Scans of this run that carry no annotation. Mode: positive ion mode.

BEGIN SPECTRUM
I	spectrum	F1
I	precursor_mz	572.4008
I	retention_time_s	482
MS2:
109.099=18,119.047=19,174.128=16,202.124=48,203.127=15,204.128=16,220.134=27,238.824=13,248.127=54,249.133=13
266.142=23,267.136=18,288.118=15,348.147=22,349.137=13,400.245=19,460.263=41,461.265=13,512.372=15,513.364=22
569.868=16,572.394=100
END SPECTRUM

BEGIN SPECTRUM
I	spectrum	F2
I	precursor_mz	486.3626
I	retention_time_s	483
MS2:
132.069=20,158.880=14,184.903=19,209.212=19,215.786=15,235.057=15,244.084=19,247.269=19,262.105=24,292.065=19
305.119=18,316.785=15,340.001=16,347.161=15,352.866=20,373.255=15,374.233=100,375.248=21,437.366=17,483.294=28
484.292=22,484.467=15
END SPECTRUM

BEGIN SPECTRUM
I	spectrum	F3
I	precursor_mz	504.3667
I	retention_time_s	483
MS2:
156.093=35,174.005=35,177.891=39,182.102=53,184.887=51,186.903=32,235.052=54,236.053=33,241.105=35,265.060=32
291.111=100,291.151=37,322.131=35,347.176=88,348.196=35,349.200=41,378.177=38,397.725=44,404.257=35,410.738=36
464.320=40,483.328=49
END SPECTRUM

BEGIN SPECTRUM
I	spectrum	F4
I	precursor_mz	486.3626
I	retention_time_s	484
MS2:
47.005=27,117.073=32,123.950=29,129.989=31,130.050=26,133.082=25,147.114=30,261.068=61,262.103=73,263.104=27
265.063=67,321.119=100,322.135=27,326.166=30,340.305=28,373.188=28,373.227=25,374.230=95,375.230=25,376.155=25
483.302=77,484.283=43
END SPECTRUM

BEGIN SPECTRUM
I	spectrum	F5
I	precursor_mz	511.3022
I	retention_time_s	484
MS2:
149.133=72,187.148=64,204.190=60,215.798=63,251.790=64,261.798=60,285.258=69,294.779=57,298.350=68,316.806=63
322.914=64,327.259=60,335.075=67,370.097=63,398.011=61,408.220=71,409.246=61,414.169=61,434.760=89,508.303=100
509.347=69,509.435=61
END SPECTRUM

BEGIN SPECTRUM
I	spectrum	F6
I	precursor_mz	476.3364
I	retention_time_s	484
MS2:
58.996=16,95.046=18,129.989=17,133.105=15,147.117=19,159.014=15,196.046=15,198.189=23,203.182=15,205.159=16
235.053=69,236.050=32,291.114=51,292.120=20,339.256=16,347.178=100,347.258=18,348.180=30,403.233=30,404.257=15
409.335=15,474.342=22
END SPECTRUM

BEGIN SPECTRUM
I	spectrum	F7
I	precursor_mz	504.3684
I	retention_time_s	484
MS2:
121.106=20,123.072=21,131.158=22,147.125=36,184.906=22,213.015=20,217.110=22,240.089=22,242.842=24,243.845=23
265.065=69,321.042=24,321.124=49,322.143=25,347.184=23,377.185=100,405.214=22,433.245=33,447.547=22,501.377=26
502.375=20,502.429=34
END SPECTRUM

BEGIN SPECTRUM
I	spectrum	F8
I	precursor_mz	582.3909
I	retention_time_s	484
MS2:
107.075=24,121.106=22,122.099=75,123.092=52,124.086=100,133.098=26,173.848=21,184.881=21,186.112=22,199.103=24
232.144=24,242.101=27,249.130=26,250.128=24,376.847=21,394.244=20,411.141=24,481.261=21,511.296=25,579.385=28
579.683=27,582.396=24
END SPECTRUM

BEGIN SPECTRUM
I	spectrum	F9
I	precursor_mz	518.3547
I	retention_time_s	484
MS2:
132.988=18,142.942=14,149.043=18,163.148=19,184.887=17,222.210=15,235.054=18,236.054=14,245.220=17,273.085=16
291.113=38,341.007=16,348.179=32,356.152=18,372.808=17,377.189=20,403.261=20,443.351=18,447.303=14,481.281=100
515.390=20,516.526=15
END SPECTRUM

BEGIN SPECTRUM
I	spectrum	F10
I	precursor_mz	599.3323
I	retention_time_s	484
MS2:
124.938=60,129.989=63,158.960=60,176.154=69,177.106=61,225.116=66,226.118=63,226.958=57,239.104=64,284.828=63
312.338=64,321.126=79,331.210=59,391.277=100,413.270=67,460.173=84,478.097=57,493.401=61,505.906=73,528.504=77
583.556=74,596.857=63
END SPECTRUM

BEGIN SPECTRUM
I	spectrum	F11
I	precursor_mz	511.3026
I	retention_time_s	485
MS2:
90.979=9,121.101=8,124.083=8,135.114=10,158.096=8,164.108=8,184.889=10,186.022=7,197.970=8,200.096=7
214.172=8,218.052=8,230.123=7,287.172=7,308.025=8,451.150=8,454.016=7,501.198=7,508.218=7,508.263=7
509.264=8,511.296=100
END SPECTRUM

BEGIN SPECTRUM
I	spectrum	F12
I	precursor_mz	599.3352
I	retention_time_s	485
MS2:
95.085=47,108.085=60,109.078=52,124.940=51,177.119=62,179.013=54,185.120=49,245.226=57,283.269=56,286.187=52
312.344=48,333.394=54,393.276=65,490.324=51,511.202=53,549.355=78,561.437=68,584.503=57,596.377=100,597.204=58
597.383=67,597.616=76
END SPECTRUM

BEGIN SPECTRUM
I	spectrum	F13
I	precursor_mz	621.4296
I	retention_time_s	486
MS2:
133.077=49,136.106=40,186.093=41,205.264=53,208.174=66,226.958=42,243.978=55,254.723=42,255.206=42,259.061=43
284.287=42,294.167=42,316.232=46,340.356=42,397.209=51,455.191=41,560.414=44,576.734=64,602.686=49,617.429=48
619.363=76,619.434=100
END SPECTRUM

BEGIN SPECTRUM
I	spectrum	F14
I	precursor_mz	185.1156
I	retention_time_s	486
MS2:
74.888=18,97.971=19,99.970=19,117.060=17,122.955=20,125.038=17,126.971=32,127.058=17,128.048=51,129.046=17
130.068=35,130.943=19,131.080=25,144.060=20,155.059=100,156.071=17,157.086=30,168.086=17,169.077=44,170.075=40
171.076=21,171.100=18
END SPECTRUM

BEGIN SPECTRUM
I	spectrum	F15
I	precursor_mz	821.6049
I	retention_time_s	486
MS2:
130.082=63,155.070=74,157.124=65,159.076=75,185.109=67,186.142=81,189.086=64,192.942=69,279.077=100,285.100=71
304.966=67,330.276=67,377.190=67,400.253=90,420.862=65,464.307=61,469.773=64,553.360=67,641.924=67,649.921=71
819.294=67,819.562=68
END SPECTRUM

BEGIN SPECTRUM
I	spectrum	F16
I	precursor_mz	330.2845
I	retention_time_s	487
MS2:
91.054=37,91.072=19,111.968=20,128.970=21,134.096=26,143.970=19,155.095=21,200.093=20,230.149=21,240.271=32
244.174=22,244.246=25,258.187=26,288.217=20,291.185=25,295.199=18,301.227=21,313.160=27,314.247=100,315.255=50
328.201=21,328.265=19
END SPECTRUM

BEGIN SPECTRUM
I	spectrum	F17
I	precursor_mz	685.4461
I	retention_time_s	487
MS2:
132.983=25,135.001=22,167.063=22,183.102=24,209.011=22,221.085=29,222.094=24,233.177=26,268.976=28,281.045=23
299.064=33,325.042=24,341.023=25,342.020=38,359.028=35,365.094=25,401.002=30,518.849=22,520.151=24,522.951=24
683.406=38,685.446=100
END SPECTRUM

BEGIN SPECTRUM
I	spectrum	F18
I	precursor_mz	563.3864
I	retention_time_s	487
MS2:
62.088=37,161.128=39,164.026=35,164.098=41,238.114=34,238.157=34,253.017=37,303.127=37,333.074=37,344.851=37
351.733=43,436.766=36,449.207=34,449.235=39,474.348=43,491.475=39,515.319=34,522.373=64,552.148=41,560.358=42
561.365=100,561.395=93
END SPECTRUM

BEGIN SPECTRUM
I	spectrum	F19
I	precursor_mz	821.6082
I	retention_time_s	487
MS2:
90.981=64,135.003=63,140.028=75,145.105=78,162.118=67,179.114=78,190.097=64,233.055=67,233.085=79,268.855=72
285.742=70,290.821=81,360.310=70,387.209=76,409.733=79,415.929=64,464.955=100,467.774=64,488.211=79,735.434=66
818.030=79,819.575=66
END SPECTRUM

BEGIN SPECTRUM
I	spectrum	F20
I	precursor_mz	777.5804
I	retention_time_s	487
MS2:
95.089=66,131.076=71,157.106=72,200.876=71,205.093=71,219.175=86,270.977=68,281.050=100,287.171=69,294.198=72
313.199=92,413.282=66,447.281=66,512.679=69,539.348=71,661.475=92,748.467=69,773.560=86,774.557=71,775.025=72
775.468=66,775.556=75
END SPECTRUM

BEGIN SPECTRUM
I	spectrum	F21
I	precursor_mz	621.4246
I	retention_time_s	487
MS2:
149.036=14,160.009=16,166.205=17,241.968=18,244.118=17,284.291=25,285.295=14,311.292=16,313.111=18,313.210=17
336.738=18,338.336=15,340.355=23,357.155=14,502.808=17,511.258=18,587.052=15,604.383=14,618.440=25,619.369=15
619.408=24,621.418=100
END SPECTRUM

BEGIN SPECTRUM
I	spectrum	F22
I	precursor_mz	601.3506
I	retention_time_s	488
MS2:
155.003=98,158.920=95,235.053=93,238.990=82,267.138=75,269.858=95,282.984=77,312.305=90,323.400=75,365.231=75
384.231=81,393.142=100,499.841=79,504.341=93,556.548=82,562.258=79,568.870=84,587.708=79,596.006=77,599.391=75
599.437=90,599.847=93
END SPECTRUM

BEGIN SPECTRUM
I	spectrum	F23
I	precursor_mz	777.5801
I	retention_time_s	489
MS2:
115.074=9,117.094=10,133.100=8,155.053=9,157.104=9,184.895=9,208.027=12,231.211=10,266.147=8,291.188=9
396.254=8,496.345=9,572.384=9,590.403=11,607.416=10,608.397=10,708.457=9,727.823=10,737.465=9,749.851=8
775.560=12,777.571=100
END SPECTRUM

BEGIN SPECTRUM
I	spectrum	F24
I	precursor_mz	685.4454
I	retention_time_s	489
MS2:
150.048=64,219.132=67,221.084=60,224.062=71,226.260=73,242.067=61,280.752=60,341.019=67,351.129=69,355.063=100
360.031=63,360.934=63,405.098=67,427.248=67,429.101=65,465.178=77,482.314=67,588.417=63,614.362=61,664.422=63
683.429=75,683.447=87
END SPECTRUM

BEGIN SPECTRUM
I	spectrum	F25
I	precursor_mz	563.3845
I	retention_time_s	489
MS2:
95.087=15,111.112=11,135.117=12,137.135=14,147.120=11,171.069=12,187.140=11,190.152=15,194.155=13,211.169=15
223.184=14,225.192=20,287.154=12,411.290=14,470.779=13,516.209=14,521.310=11,521.377=15,522.378=14,560.297=13
561.388=30,563.376=100
END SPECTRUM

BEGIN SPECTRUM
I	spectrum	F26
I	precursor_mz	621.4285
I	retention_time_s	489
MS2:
95.868=62,129.983=56,140.078=58,159.968=100,225.157=72,233.184=77,239.042=59,265.018=61,284.311=72,332.167=72
337.093=66,338.340=66,340.365=73,357.204=59,395.161=61,409.134=63,488.585=76,563.368=69,584.480=59,608.864=58
618.452=58,619.381=62
END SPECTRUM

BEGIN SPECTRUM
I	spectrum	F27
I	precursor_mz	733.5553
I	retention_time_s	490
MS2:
147.113=47,226.961=40,227.081=47,319.248=45,352.231=43,394.343=51,395.332=48,396.282=40,413.287=38,452.288=57
468.111=38,516.427=41,549.790=43,563.392=42,569.379=40,699.965=51,705.447=51,724.970=44,730.493=52,730.957=49
731.172=58,731.494=100
END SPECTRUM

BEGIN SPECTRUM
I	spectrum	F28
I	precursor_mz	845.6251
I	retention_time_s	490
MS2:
101.060=29,129.989=27,153.952=27,187.084=28,193.081=34,233.085=51,234.093=32,251.085=39,261.072=61,279.085=100
280.090=46,297.097=52,337.218=32,509.310=39,561.342=45,613.421=34,673.470=34,673.483=48,733.472=30,808.008=35
843.648=37,845.615=88
END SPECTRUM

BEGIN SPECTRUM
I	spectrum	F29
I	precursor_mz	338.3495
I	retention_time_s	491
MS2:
91.053=34,93.070=44,95.086=36,97.067=79,97.103=59,100.077=65,105.071=45,107.086=74,109.101=79,111.082=71
111.118=50,114.093=100,121.102=84,125.098=45,128.109=47,135.118=96,139.112=28,142.122=38,149.133=35,156.139=31
296.336=47,338.347=27
END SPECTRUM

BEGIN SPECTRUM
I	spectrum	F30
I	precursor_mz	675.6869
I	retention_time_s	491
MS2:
97.068=14,100.075=20,114.089=10,125.096=9,125.135=16,135.118=25,139.113=15,142.123=14,149.131=11,151.151=10
156.139=13,167.142=10,170.153=13,184.171=10,191.179=15,205.189=9,240.236=13,303.306=27,321.317=37,322.323=11
338.343=100,339.347=40
END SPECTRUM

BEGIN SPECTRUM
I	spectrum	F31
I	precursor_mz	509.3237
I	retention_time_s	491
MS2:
105.075=42,121.101=55,133.105=48,146.065=41,152.917=63,171.095=47,190.878=42,203.083=49,275.115=44,282.141=52
303.238=46,308.302=58,318.792=100,367.223=52,371.361=42,385.207=47,396.666=53,398.035=52,414.327=51,453.317=44
507.322=96,507.363=58
END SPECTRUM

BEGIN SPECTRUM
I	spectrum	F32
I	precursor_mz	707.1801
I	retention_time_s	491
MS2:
108.083=38,129.987=37,149.047=35,151.040=37,173.077=41,196.975=36,201.984=39,223.078=35,226.042=39,234.068=43
281.053=46,282.037=39,285.026=48,355.071=59,356.076=46,417.030=39,507.488=48,582.360=39,585.303=38,610.815=36
649.333=44,705.473=100
END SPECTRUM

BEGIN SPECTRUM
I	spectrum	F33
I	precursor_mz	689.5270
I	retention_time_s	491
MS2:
69.028=8,164.106=7,182.901=6,189.914=6,199.171=7,216.922=9,223.098=7,255.231=6,265.956=6,268.008=6
382.260=7,544.380=6,632.330=7,663.032=6,667.329=6,682.462=6,684.148=6,686.444=16,686.795=7,687.943=6
687.985=6,689.517=100
END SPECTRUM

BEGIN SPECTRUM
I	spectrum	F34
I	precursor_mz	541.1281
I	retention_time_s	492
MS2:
105.069=89,121.093=97,158.966=87,193.178=82,200.119=66,200.150=87,250.998=95,252.878=66,262.897=76,263.152=66
274.211=76,299.059=68,327.742=100,344.977=87,347.983=76,348.984=69,359.276=68,369.190=90,398.035=81,417.278=69
499.401=97,500.580=68
END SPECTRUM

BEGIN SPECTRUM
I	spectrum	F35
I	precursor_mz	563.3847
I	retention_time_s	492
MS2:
246.107=20,254.206=20,265.956=15,282.283=34,294.875=16,313.337=15,344.796=19,347.113=15,372.229=17,394.177=16
444.361=20,457.471=16,459.726=16,462.255=16,485.147=19,521.382=18,534.994=17,551.840=17,561.355=42,561.397=58
561.867=15,563.378=100
END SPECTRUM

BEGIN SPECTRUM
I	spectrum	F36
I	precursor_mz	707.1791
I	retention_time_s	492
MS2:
85.984=46,137.104=45,194.966=45,207.027=46,223.056=55,225.073=45,234.022=49,254.170=51,267.047=59,283.047=72
284.815=49,299.041=45,301.058=84,326.979=50,350.160=51,357.064=73,373.108=49,387.879=51,597.392=56,656.468=64
661.454=51,705.494=100
END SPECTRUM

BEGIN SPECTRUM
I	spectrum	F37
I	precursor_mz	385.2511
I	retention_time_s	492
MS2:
91.900=13,102.012=42,103.008=13,107.069=11,118.974=14,126.845=13,160.998=100,165.068=16,172.112=16,175.009=11
184.889=13,189.031=17,241.077=14,256.164=11,266.066=10,273.124=48,274.115=15,311.205=12,342.169=11,368.299=11
369.247=11,383.303=11
END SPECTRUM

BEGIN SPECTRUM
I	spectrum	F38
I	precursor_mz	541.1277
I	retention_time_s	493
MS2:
149.050=65,151.032=58,161.126=68,174.094=72,184.119=63,184.865=65,199.092=83,224.888=80,243.062=60,280.095=68
283.051=73,302.071=85,312.164=65,326.975=65,340.349=67,344.988=58,402.754=67,403.033=67,474.353=88,499.930=78
506.833=63,538.348=100
END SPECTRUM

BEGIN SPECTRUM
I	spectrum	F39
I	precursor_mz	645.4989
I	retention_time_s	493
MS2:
99.077=9,106.962=8,131.080=10,148.111=9,167.099=7,244.053=8,270.188=10,289.032=8,343.156=7,369.212=9
487.428=8,492.424=8,495.968=7,536.327=8,537.399=12,585.389=8,606.415=8,641.960=8,642.429=8,643.080=8
643.902=9,645.490=100
END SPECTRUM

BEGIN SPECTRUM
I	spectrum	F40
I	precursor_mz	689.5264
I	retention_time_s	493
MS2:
150.041=24,193.056=16,207.033=22,220.167=16,238.157=26,239.091=18,343.009=19,394.931=17,400.767=17,405.150=24
415.255=16,465.264=19,537.653=17,551.718=17,590.393=18,601.393=17,668.743=20,685.772=20,686.446=44,687.428=18
687.483=17,689.517=100
END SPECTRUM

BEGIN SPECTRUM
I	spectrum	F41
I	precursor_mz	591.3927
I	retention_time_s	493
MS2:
139.073=37,165.053=41,177.830=35,186.088=45,200.161=49,208.108=37,213.076=38,220.209=39,262.107=47,313.231=34
349.170=38,371.204=41,375.233=33,389.264=35,392.380=37,441.191=55,479.262=74,480.297=41,481.366=35,510.293=35
551.423=37,589.424=100
END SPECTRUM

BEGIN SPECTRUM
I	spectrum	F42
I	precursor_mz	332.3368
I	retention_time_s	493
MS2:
91.057=19,92.058=17,106.066=20,121.064=34,122.093=23,133.072=20,134.101=20,136.104=27,151.167=13,162.909=25
167.996=25,203.111=18,213.151=15,216.128=10,240.268=100,248.146=21,267.154=16,301.176=14,314.214=21,314.243=14
330.236=20,330.312=27
END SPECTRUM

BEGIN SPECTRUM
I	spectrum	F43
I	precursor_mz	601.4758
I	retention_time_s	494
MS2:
97.067=76,109.101=68,134.096=71,143.088=68,147.137=64,172.102=76,205.136=73,229.092=73,263.126=69,276.166=83
298.141=71,328.167=75,329.179=69,353.157=68,377.295=75,423.783=81,485.397=86,491.273=75,517.373=81,575.670=66
599.461=100,599.867=92
END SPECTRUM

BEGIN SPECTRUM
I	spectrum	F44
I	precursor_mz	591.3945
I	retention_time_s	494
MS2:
121.062=35,155.068=40,163.148=38,184.884=42,188.105=35,193.048=35,213.079=57,215.150=38,254.120=36,449.288=39
458.510=47,463.069=46,479.273=83,481.271=48,555.371=48,574.610=37,588.391=52,588.886=40,589.410=88,589.431=43
589.439=81,591.390=100
END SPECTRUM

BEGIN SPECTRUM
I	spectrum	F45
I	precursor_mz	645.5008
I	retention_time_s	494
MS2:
171.943=17,173.153=22,291.895=19,312.334=27,329.200=18,407.168=17,424.283=18,445.264=29,461.319=20,468.309=19
491.807=22,524.322=20,535.334=18,559.388=18,600.354=20,641.426=33,641.607=19,641.932=22,642.419=29,642.455=22
642.944=18,645.492=100
END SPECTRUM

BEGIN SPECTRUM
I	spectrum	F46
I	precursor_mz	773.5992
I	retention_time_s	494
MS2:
161.091=23,161.131=21,181.179=24,203.149=23,219.172=100,231.103=38,242.160=22,249.129=22,278.120=26,281.051=21
305.193=23,374.174=31,457.292=23,497.326=22,536.731=24,661.401=22,663.371=22,670.443=21,713.600=21,714.472=28
771.491=22,772.015=48
END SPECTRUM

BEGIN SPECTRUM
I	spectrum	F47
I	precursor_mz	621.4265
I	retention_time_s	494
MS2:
129.991=20,162.128=18,227.195=17,252.119=16,269.090=28,287.158=16,294.188=17,301.888=15,312.291=18,341.831=16
359.163=17,481.293=16,546.314=17,577.412=19,579.338=29,579.446=19,581.481=17,590.367=18,594.415=17,619.417=50
619.896=16,621.421=100
END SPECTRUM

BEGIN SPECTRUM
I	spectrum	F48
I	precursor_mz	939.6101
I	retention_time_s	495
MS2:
254.151=79,265.019=69,271.194=59,358.086=63,428.097=78,439.218=77,484.275=67,528.318=60,555.850=69,597.539=63
661.393=71,661.432=73,662.409=66,786.544=60,808.480=59,825.506=62,837.570=62,852.555=62,859.717=67,937.483=69
937.584=100,937.637=63
END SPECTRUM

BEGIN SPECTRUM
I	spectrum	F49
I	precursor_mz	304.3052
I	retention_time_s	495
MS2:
91.054=39,98.101=24,122.105=30,140.847=23,141.149=33,185.155=24,201.083=30,201.111=29,204.171=35,208.111=29
212.236=50,213.114=53,216.146=27,231.118=25,242.139=24,245.130=29,255.178=24,259.123=27,259.162=100,273.813=27
277.160=50,290.144=27
END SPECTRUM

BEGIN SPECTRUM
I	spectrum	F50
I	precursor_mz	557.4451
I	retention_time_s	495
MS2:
175.136=10,193.203=12,203.188=9,209.158=16,213.067=12,226.955=9,263.117=10,275.207=9,307.293=9,309.183=12
321.268=9,328.020=9,333.289=10,354.202=10,397.821=9,515.333=12,547.324=9,554.379=9,555.336=11,555.385=12
555.550=11,557.441=100
END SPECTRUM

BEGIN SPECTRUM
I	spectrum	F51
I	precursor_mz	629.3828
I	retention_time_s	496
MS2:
93.079=69,107.969=51,125.092=62,133.901=50,163.159=60,225.961=72,252.869=100,254.959=50,300.069=73,334.115=53
342.370=53,360.232=58,366.335=59,391.192=51,409.146=49,420.235=58,432.274=51,450.939=58,519.258=49,569.422=65
626.404=69,626.623=55
END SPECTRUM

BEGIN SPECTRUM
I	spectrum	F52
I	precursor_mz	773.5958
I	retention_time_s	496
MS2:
70.057=22,92.951=23,98.071=23,129.990=22,155.145=27,170.077=26,200.122=28,216.094=27,219.097=22,219.176=100
220.176=43,245.948=23,284.157=27,342.218=23,441.264=24,510.335=22,713.481=32,714.495=27,715.479=23,771.501=45
771.995=31,773.590=77
END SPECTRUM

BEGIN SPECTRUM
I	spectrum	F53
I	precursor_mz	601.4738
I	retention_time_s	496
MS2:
100.112=52,109.103=51,115.040=42,117.096=58,129.991=52,136.014=46,137.095=48,155.046=46,230.142=44,252.875=45
304.220=55,327.152=47,329.171=42,340.335=45,347.177=54,398.321=45,418.348=51,450.221=45,526.444=44,598.376=59
598.897=88,601.471=100
END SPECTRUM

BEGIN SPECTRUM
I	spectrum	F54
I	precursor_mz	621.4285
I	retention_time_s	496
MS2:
129.989=41,175.033=34,211.097=35,216.940=34,255.229=36,262.320=35,264.977=45,286.956=36,301.121=33,327.321=37
341.371=34,352.803=33,439.191=37,443.309=34,461.311=37,495.279=42,510.456=41,551.343=39,617.448=34,618.128=35
619.455=100,619.549=37
END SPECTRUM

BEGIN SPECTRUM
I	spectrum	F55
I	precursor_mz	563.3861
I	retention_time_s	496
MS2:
129.991=28,158.963=29,158.996=31,168.130=24,170.929=25,175.036=31,185.134=27,186.088=31,225.187=28,257.156=34
297.159=34,349.141=38,436.015=28,452.068=25,473.228=28,518.025=28,525.307=25,546.556=29,560.331=24,560.943=26
561.396=100,561.440=24
END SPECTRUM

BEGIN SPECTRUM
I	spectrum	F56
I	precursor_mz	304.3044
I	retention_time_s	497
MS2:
91.055=78,96.867=49,113.055=36,143.145=48,149.121=36,159.111=39,162.090=37,175.092=38,186.129=50,197.076=50
203.015=39,212.236=100,213.119=65,213.242=38,215.087=49,216.117=50,231.130=72,234.105=36,259.157=76,260.150=38
273.141=48,302.286=38
END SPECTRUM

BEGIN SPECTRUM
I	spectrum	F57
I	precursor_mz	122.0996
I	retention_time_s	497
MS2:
91.121=28,92.049=27,93.054=12,106.066=100,107.074=88,108.076=36,113.074=26,122.096=20
END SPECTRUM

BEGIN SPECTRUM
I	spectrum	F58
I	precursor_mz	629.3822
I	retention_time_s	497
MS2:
155.147=12,156.078=10,159.046=10,184.890=10,208.218=10,220.815=10,239.859=11,249.173=10,252.872=10,289.155=11
403.198=10,419.770=11,445.281=11,483.579=13,539.359=10,574.220=10,583.875=12,619.784=11,626.374=13,626.412=11
627.401=10,629.373=100
END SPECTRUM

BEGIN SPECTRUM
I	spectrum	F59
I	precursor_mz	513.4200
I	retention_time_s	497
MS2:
97.120=75,157.117=80,192.971=59,194.972=57,261.113=86,281.166=67,286.093=64,289.771=80,301.802=59,304.970=67
308.355=62,318.790=64,321.172=70,321.243=65,326.185=90,348.766=71,368.090=78,371.953=64,403.198=100,434.383=67
453.000=71,510.277=58
END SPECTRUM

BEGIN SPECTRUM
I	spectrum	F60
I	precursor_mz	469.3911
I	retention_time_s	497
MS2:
109.064=9,121.986=12,131.046=10,178.998=14,186.088=9,212.087=11,239.181=14,256.149=10,270.231=11,277.146=10
278.154=9,282.707=8,295.799=9,309.187=8,311.248=11,324.282=9,369.129=10,371.239=9,429.292=10,459.957=9
467.569=12,469.386=100
END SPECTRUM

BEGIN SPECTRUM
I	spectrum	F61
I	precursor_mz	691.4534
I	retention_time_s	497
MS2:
156.093=25,158.966=18,164.080=20,177.090=23,187.076=29,205.082=66,206.085=21,207.077=21,213.030=20,233.076=59
251.090=100,252.872=20,325.165=22,351.104=18,493.318=21,519.287=29,520.279=32,631.404=26,632.429=21,640.369=19
653.403=22,689.522=52
END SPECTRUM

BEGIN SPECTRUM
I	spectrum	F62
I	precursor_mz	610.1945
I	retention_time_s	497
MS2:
112.136=42,153.065=40,207.042=50,221.085=58,241.092=41,266.989=46,281.051=39,285.008=76,286.009=34,301.057=56
326.976=48,327.077=59,344.978=35,355.066=100,356.075=79,383.142=42,398.115=32,400.992=66,401.977=46,439.199=45
495.261=43,551.317=32
END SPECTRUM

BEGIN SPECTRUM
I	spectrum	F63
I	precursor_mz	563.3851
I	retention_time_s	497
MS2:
137.900=18,141.834=19,158.951=22,175.147=21,184.884=26,225.184=17,233.162=18,256.107=18,271.158=19,368.178=17
391.196=22,487.294=24,502.395=20,526.408=23,527.797=19,543.429=17,543.480=18,560.383=20,560.868=18,561.367=47
561.404=31,563.380=100
END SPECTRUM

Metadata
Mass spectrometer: maXis
Run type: standard
Dose: 10 µM
Extract: methanol
Data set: NIH Pharmacologically Active Library
MassIVE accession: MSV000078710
